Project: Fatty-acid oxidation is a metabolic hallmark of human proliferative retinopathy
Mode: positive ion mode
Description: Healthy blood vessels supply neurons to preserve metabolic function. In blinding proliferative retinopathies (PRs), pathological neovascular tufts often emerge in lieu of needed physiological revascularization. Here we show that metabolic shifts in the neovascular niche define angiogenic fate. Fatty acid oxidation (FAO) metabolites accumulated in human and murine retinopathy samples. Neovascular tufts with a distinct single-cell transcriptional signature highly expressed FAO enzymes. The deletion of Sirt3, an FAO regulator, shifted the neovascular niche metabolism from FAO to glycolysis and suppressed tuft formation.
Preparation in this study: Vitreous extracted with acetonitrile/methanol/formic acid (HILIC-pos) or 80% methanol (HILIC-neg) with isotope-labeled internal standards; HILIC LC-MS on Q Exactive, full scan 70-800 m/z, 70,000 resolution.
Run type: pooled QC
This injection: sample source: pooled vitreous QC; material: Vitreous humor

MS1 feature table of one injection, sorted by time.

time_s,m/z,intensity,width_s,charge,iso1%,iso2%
122,374.303,5.1e5,2,-,-,-
122,393.207,4.7e5,3,-,-,-
122,423.272,4.5e5,3,-,-,-
122,448.233,4.5e5,4,-,-,-
122,286.144,4.0e5,2,-,-,-
122,509.184,2.9e5,3,-,-,-
122,353.157,1.8e5,2,-,-,-
122,228.232,8.4e5,5,-,-,-
122,348.202,6.2e5,3,-,-,-
122,93.070,5.3e5,4,-,-,-
122,319.284,4.7e5,2,-,-,-
122,375.322,3.9e5,2,-,-,-
123,171.102,1.2e6,4,-,-,-
123,326.305,1.2e6,3,-,-,-
123,297.133,7.9e5,14,-,-,-
123,304.176,7.7e5,3,-,-,-
123,255.123,6.5e5,4,-,-,-
123,308.295,6.2e5,3,-,-,-
123,312.253,6.2e5,4,-,-,-
123,173.117,5.7e5,5,-,-,-
123,366.300,4.3e5,3,-,-,-
123,306.155,3.8e5,4,-,-,-
123,397.216,2.6e5,3,-,-,-
123,227.091,2.5e5,3,-,-,-
123,339.180,2.5e5,4,-,-,-
123,406.244,2.4e5,3,-,-,-
123,141.127,2.2e5,3,-,-,-
123,345.275,1.5e6,2,-,-,-
123,109.065,1.4e6,4,-,-,-
123,395.220,1.2e6,3,-,-,-
123,123.117,1.2e6,4,-,-,-
123,167.107,1.1e6,4,-,-,-
123,165.091,1.1e6,7,-,-,-
123,181.122,1.1e6,4,-,-,-
123,179.107,9.5e5,9,-,-,-
123,125.060,9.1e5,4,-,-,-
123,101.060,9.1e5,4,-,-,-
123,347.258,8.8e5,3,-,-,-
123,369.264,8.8e5,6,-,-,-
123,267.159,8.4e5,4,-,-,-
